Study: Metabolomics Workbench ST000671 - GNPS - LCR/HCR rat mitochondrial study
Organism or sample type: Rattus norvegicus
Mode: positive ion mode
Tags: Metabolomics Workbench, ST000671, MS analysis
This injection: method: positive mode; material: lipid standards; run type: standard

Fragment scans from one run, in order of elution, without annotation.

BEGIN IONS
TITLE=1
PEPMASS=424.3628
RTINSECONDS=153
239.1473 100
239.1695 20
407.3372 26
407.3514 52
END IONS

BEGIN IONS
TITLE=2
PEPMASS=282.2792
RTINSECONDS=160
70.0307 12
162.0108 5
180.9781 19
282.2827 100
END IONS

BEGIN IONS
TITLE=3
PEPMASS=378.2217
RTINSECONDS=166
98.9762 6
180.0836 2
182.0981 11
251.9163 6
256.9644 28
257.9590 9
257.9796 4
279.0928 6
363.2032 27
378.2221 100
END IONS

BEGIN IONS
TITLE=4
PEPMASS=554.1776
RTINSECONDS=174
207.0262 6
223.0623 12
266.9967 15
281.0518 14
355.0717 49
371.1011 100
554.1725 55
END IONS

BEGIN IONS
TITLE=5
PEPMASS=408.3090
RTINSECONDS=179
149.0240 31
167.0315 30
195.1329 21
221.1790 100
245.9250 16
250.1789 66
266.1793 17
391.2791 85
391.2987 18
408.3062 79
END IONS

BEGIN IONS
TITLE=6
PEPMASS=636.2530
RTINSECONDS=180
100.1113 14
636.2545 100
END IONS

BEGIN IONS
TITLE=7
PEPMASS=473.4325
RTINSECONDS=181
88.1135 47
413.2875 4
473.4279 100
END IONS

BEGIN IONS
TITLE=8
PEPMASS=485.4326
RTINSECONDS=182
100.1131 21
172.9823 1
216.9643 6
244.1827 1
485.4310 100
END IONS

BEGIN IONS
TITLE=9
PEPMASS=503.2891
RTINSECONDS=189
309.2104 22
383.2491 14
443.2710 100
END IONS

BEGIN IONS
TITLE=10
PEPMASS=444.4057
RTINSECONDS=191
83.0881 8
100.1118 55
309.2205 37
310.1964 9
310.2165 100
384.2504 30
END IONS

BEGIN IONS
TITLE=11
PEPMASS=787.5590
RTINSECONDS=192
309.2118 23
401.2518 7
443.2619 92
635.4996 8
727.5203 6
727.5540 23
787.5512 100
END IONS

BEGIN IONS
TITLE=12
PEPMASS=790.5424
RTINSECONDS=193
309.2062 45
446.2433 22
446.2592 20
727.5203 5
790.5356 100
END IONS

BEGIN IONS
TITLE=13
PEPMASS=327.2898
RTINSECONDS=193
80.9719 2
81.0748 2
98.9867 52
152.0602 5
153.0675 4
174.9917 29
228.0887 3
251.0058 53
327.2907 100
END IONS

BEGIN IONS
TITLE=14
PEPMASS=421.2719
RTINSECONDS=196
113.0165 2
169.0271 29
256.9999 24
338.9734 36
421.2733 100
END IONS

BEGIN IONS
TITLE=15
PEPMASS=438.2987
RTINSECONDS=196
113.0007 10
169.0263 40
421.2727 100
438.2958 36
END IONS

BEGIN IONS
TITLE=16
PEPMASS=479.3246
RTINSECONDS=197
59.0622 7
88.0748 2
88.1138 22
89.1188 6
479.3222 100
END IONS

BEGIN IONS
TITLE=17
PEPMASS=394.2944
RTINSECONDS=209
187.9153 7
213.9317 17
227.8606 6
229.9287 18
271.9419 9
271.9736 10
289.9043 7
333.9813 12
377.3218 19
394.2997 100
END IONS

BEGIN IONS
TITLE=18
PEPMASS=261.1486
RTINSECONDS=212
98.9754 53
141.0041 21
201.0092 100
201.0632 100
END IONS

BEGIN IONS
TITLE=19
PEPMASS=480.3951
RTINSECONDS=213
88.0739 8
88.1130 38
89.1158 17
90.1196 5
155.9251 3
344.9312 1
372.9729 3
480.3940 100
END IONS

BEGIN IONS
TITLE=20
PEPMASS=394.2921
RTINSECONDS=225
88.1100 4
150.0261 67
151.0262 15
152.0312 10
271.9760 24
394.2950 100
END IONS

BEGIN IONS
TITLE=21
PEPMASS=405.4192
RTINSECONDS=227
182.9780 2
241.0314 9
256.9592 2
257.0417 5
285.0264 19
405.4239 100
END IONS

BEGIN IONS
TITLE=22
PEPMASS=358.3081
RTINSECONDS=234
152.0647 9
165.0746 5
214.9607 3
215.0269 3
229.0388 5
256.9655 11
297.9500 19
341.0924 100
342.0865 4
358.3067 3
END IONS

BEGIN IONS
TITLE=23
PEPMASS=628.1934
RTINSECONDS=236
223.0657 15
266.9981 14
281.0512 16
341.0191 12
355.0712 61
371.1009 85
429.0878 13
445.1234 25
593.1528 12
628.1937 100
END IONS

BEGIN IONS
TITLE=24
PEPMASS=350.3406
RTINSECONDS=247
84.0798 2
98.9853 2
186.0800 8
305.9403 3
333.0045 5
350.3423 100
END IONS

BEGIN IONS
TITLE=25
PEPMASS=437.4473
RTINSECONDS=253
88.1082 13
88.1138 27
149.0253 39
168.0312 17
256.9602 100
338.3390 12
392.2827 97
437.4469 99
END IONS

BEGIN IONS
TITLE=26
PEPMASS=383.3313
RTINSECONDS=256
88.1115 1
112.9230 4
130.9312 5
172.9832 8
216.9689 11
322.9647 8
322.9917 14
339.0058 9
383.3280 100
END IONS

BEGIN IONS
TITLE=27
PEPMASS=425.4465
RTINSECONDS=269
88.0757 24
88.1130 100
239.1458 5
240.1499 14
425.4517 75
END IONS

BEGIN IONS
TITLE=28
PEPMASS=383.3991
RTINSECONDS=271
163.1483 18
322.9957 100
END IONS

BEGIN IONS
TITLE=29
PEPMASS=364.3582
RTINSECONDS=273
88.1151 3
364.3604 100
END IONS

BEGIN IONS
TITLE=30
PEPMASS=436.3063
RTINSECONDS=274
88.1177 9
149.0226 4
149.0295 14
169.9145 4
271.9537 11
271.9700 27
271.9909 11
376.0392 6
391.2923 100
436.3104 21
END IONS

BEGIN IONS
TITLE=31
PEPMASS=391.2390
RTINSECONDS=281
71.0880 3
113.1334 5
149.0237 100
167.0343 24
261.1501 6
279.1595 20
END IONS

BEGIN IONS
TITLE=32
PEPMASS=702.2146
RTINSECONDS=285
223.0632 10
267.0023 10
281.0521 12
341.0166 19
355.0702 38
371.1031 31
429.0897 28
445.1189 33
667.1742 15
702.2125 100
END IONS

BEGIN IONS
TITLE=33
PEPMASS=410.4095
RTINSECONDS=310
132.1431 12
149.0218 58
150.0267 48
236.1143 16
262.9775 17
262.9848 23
393.2473 21
393.2941 56
393.3438 14
410.4047 100
END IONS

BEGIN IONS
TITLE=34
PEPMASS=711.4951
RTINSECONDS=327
59.0596 3
59.0665 2
711.5052 100
END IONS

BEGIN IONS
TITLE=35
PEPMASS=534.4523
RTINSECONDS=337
88.1140 22
88.1218 4
143.1576 14
397.0499 8
439.1402 9
534.4511 100
END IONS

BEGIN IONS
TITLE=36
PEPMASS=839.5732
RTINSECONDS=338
579.5355 100
822.5499 13
839.5805 21
END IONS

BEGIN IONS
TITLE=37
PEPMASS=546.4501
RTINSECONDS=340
100.1116 80
135.0819 34
168.0010 56
445.2829 31
529.3513 100
END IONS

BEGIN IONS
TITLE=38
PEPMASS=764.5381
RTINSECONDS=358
579.5358 100
764.5429 59
END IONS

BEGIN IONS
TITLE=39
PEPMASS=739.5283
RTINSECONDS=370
146.9823 4
556.5067 67
680.4977 100
END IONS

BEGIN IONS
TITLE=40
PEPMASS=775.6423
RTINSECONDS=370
184.0736 17
717.5886 100
775.6477 18
END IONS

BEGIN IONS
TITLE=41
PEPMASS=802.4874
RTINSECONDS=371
223.9708 3
445.1852 6
445.2058 13
463.2137 2
715.4437 38
715.4706 4
741.5631 6
802.4954 100
END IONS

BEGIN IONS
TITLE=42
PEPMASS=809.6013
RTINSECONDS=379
452.2284 4
579.5375 5
680.5154 5
721.4579 7
721.4816 4
722.4833 100
724.6043 4
809.6039 30
END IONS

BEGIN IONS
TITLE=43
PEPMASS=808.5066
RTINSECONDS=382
451.2151 13
721.4689 49
808.5071 100
END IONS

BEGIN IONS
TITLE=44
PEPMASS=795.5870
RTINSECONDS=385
579.5346 100
778.5563 7
END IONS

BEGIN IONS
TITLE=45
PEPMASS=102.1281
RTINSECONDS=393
58.0661 3
60.0473 16
60.0845 18
102.1301 100
END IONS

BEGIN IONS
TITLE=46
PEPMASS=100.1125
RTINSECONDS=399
53.0411 5
55.0578 98
55.9921 5
83.0874 81
100.1139 100
END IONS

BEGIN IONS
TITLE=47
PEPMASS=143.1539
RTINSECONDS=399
59.0627 6
84.0823 3
101.1119 11
143.1548 100
END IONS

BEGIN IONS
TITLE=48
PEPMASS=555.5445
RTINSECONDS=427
265.2709 33
266.2738 13
267.2797 14
285.2884 5
535.5112 15
536.5446 15
537.5314 100
537.5660 6
555.5471 38
END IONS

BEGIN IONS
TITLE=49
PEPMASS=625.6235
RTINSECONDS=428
74.1026 8
264.2637 5
534.5210 100
END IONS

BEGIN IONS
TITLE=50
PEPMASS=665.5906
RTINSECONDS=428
264.2659 24
349.2139 27
349.2384 9
534.5286 45
557.4266 34
587.4532 59
665.5952 100
END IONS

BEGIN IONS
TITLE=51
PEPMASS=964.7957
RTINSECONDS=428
413.2635 20
574.5194 100
964.7972 42
END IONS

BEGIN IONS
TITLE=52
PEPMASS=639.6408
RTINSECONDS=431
88.1143 19
264.2700 4
534.5211 22
534.5748 1
552.5374 13
639.6383 100
END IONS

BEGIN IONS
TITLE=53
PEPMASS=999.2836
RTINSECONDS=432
355.0701 12
356.0671 8
371.1015 11
372.1027 6
429.0860 6
430.0902 7
445.1221 6
446.1220 5
964.2545 7
999.2877 100
END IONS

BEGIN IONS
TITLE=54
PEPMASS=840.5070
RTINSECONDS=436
243.9627 2
262.0565 10
429.2298 2
454.2076 2
780.4678 15
780.4934 2
840.5034 100
END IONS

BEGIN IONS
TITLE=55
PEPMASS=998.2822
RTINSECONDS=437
355.0471 10
355.0750 7
371.1073 29
429.0770 7
429.0916 30
445.1227 6
519.1426 15
963.2251 5
963.2786 15
998.2855 100
END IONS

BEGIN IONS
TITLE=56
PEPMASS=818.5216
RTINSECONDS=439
309.2148 5
432.2215 5
445.2170 10
488.2484 5
506.2663 5
715.4529 18
715.4765 14
758.5031 100
758.5488 4
818.5188 43
END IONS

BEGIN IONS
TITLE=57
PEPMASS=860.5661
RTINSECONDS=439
492.3433 11
579.5296 5
741.4893 8
800.5436 17
800.5912 3
860.5770 100
END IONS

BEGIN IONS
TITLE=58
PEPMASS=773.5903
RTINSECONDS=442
184.0743 8
492.3519 3
725.4995 5
762.6052 100
773.5912 48
END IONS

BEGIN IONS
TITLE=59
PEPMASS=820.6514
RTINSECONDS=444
184.0732 10
762.6000 100
820.6536 41
END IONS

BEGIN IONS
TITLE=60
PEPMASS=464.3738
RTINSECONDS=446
74.0972 50
341.0234 27
343.0122 5
431.0808 5
431.0984 5
447.1134 31
464.3680 100
END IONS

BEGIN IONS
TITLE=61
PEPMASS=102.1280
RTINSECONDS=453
58.0683 1
60.0479 19
60.0848 14
102.1301 100
END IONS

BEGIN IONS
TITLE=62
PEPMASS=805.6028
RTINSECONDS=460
143.1199 4
143.1542 100
413.2647 62
414.2654 69
415.2681 21
743.4384 17
743.4730 10
745.4524 40
745.4993 40
805.6047 30
END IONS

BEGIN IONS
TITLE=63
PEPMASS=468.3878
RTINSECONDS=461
283.1654 5
283.1785 12
451.3574 22
468.3894 100
END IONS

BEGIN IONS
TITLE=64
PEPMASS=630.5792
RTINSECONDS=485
100.1127 10
630.5827 100
END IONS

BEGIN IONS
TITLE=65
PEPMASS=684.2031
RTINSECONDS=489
147.0668 1
207.0316 1
221.0868 3
281.0539 2
341.0161 13
355.0696 8
429.0881 16
684.2017 100
END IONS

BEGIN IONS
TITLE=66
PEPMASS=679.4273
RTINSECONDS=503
455.1802 15
511.2408 65
567.2990 42
623.3680 28
679.4321 100
END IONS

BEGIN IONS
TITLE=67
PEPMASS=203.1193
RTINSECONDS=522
82.9969 5
101.0075 45
143.0556 100
END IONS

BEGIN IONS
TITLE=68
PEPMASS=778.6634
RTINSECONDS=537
193.0180 2
221.0486 19
425.3307 2
473.3309 21
489.3223 3
551.5015 5
725.6133 7
743.6217 73
761.6253 8
778.6545 100
END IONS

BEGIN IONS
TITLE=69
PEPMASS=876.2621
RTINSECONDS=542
59.0605 14
816.4122 3
876.2505 100
END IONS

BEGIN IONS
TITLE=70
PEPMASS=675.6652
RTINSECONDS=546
360.3525 17
640.6277 100
658.6385 4
675.6653 19
END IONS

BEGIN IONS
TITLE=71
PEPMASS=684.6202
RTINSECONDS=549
383.3123 22
411.3536 7
439.3720 9
439.3974 6
467.4138 33
523.4485 7
523.4747 10
551.4921 10
580.5339 5
684.6133 100
END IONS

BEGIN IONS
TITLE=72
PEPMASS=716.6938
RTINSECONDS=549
59.0636 7
88.1099 1
716.6894 100
END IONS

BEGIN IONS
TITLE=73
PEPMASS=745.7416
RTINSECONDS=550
88.0783 8
88.1127 32
745.7360 100
END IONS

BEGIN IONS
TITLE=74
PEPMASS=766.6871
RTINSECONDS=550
581.5301 14
581.5528 7
680.6258 5
681.6190 100
704.5974 6
766.6877 5
END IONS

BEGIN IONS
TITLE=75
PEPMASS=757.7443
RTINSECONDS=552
83.0881 1
100.1123 25
337.2410 7
338.2452 5
397.2956 1
398.2929 1
637.5295 2
697.5891 19
755.3140 1
757.7427 100
END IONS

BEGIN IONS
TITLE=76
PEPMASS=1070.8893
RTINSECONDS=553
413.2663 91
680.6190 100
1070.8956 74
END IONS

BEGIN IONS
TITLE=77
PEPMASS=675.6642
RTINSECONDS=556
360.3519 19
640.6288 100
658.6386 4
675.6658 12
END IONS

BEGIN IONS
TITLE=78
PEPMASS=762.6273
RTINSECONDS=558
100.1144 6
184.0739 90
680.6199 100
680.6521 26
745.4765 10
END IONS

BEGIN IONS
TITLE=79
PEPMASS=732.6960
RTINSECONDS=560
88.1141 10
133.0867 8
177.1155 3
245.1372 1
367.3312 1
385.3508 2
459.2684 4
547.3360 19
715.5232 6
732.6962 100
END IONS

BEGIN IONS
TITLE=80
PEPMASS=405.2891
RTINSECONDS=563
98.9760 15
149.0162 18
149.0265 18
241.0201 93
300.9305 13
327.9647 41
344.9322 28
347.1179 14
360.9990 100
405.2875 30
END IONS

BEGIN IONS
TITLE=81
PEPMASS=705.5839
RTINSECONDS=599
435.2426 4
705.5863 100
END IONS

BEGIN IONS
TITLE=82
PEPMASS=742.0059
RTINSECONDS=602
576.8417 2
577.8486 28
659.9308 11
742.0061 100
END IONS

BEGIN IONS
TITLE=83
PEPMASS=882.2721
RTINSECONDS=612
577.8054 13
578.8211 13
579.8178 9
580.8309 6
581.8389 4
609.8652 7
610.8738 6
611.8862 3
612.8914 3
882.2662 100
END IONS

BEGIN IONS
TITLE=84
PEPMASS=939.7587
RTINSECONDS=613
291.2353 8
347.2477 1
347.2591 2
631.5378 13
655.4998 9
879.6213 1
939.7659 100
END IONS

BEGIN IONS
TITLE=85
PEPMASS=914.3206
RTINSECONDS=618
608.8639 2
609.8618 24
610.8744 14
611.8779 10
612.8844 7
613.8930 9
614.8898 1
914.3264 100
END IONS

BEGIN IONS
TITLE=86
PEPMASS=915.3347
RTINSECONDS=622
609.8655 4
610.8727 37
611.8795 39
612.8835 25
613.8916 8
614.8940 2
915.3328 100
END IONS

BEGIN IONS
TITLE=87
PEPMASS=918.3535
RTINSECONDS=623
612.8861 12
613.8915 100
614.8961 11
918.3513 76
END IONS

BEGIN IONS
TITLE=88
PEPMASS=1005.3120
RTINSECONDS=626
920.2922 22
922.3017 4
923.3054 100
1005.3007 80
END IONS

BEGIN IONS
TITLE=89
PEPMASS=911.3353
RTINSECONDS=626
605.8365 7
606.8459 79
607.8549 92
608.8580 100
609.8664 63
610.8737 44
611.8760 31
612.8879 19
613.8947 9
END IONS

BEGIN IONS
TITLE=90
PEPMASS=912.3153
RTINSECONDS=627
606.8537 2
607.8528 23
608.8628 26
609.8627 27
610.8729 19
611.8792 12
612.8854 9
613.8901 4
614.9081 1
912.3146 100
END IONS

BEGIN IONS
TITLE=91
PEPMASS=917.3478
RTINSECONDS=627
611.8814 10
612.8867 92
613.8936 54
614.8944 5
917.3457 100
END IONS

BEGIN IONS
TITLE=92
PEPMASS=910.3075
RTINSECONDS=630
605.8362 8
606.8392 8
606.8610 9
607.8510 14
607.8732 4
608.8558 9
609.8640 7
610.8699 11
611.8932 4
910.3070 100
END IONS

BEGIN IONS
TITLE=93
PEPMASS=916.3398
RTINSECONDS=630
610.8654 5
611.8774 36
612.8843 30
613.8885 13
614.9103 2
916.3405 100
END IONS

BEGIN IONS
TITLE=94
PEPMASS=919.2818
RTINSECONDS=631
612.8967 3
613.8878 82
614.8915 100
615.8885 13
919.2784 56
END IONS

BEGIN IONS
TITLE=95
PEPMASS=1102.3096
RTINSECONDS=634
281.0457 5
355.0688 10
357.0633 1
371.0988 8
372.1017 2
429.0913 14
431.0934 1
1102.3149 100
END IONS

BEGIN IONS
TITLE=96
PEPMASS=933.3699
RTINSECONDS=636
612.8831 10
613.8894 8
627.9080 2
628.9116 27
629.9222 11
933.3737 100
END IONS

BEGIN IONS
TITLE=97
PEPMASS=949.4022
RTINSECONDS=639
611.8749 1
612.8860 17
613.8893 10
643.9370 3
644.9399 39
645.9478 18
646.9524 2
949.4020 100
END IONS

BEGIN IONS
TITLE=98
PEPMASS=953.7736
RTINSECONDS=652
871.7691 100
953.7723 53
END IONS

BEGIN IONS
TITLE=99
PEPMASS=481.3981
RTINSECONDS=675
88.1132 100
89.1155 10
256.9983 34
END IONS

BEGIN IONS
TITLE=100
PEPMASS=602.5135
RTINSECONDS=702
88.1142 100
537.2528 34
END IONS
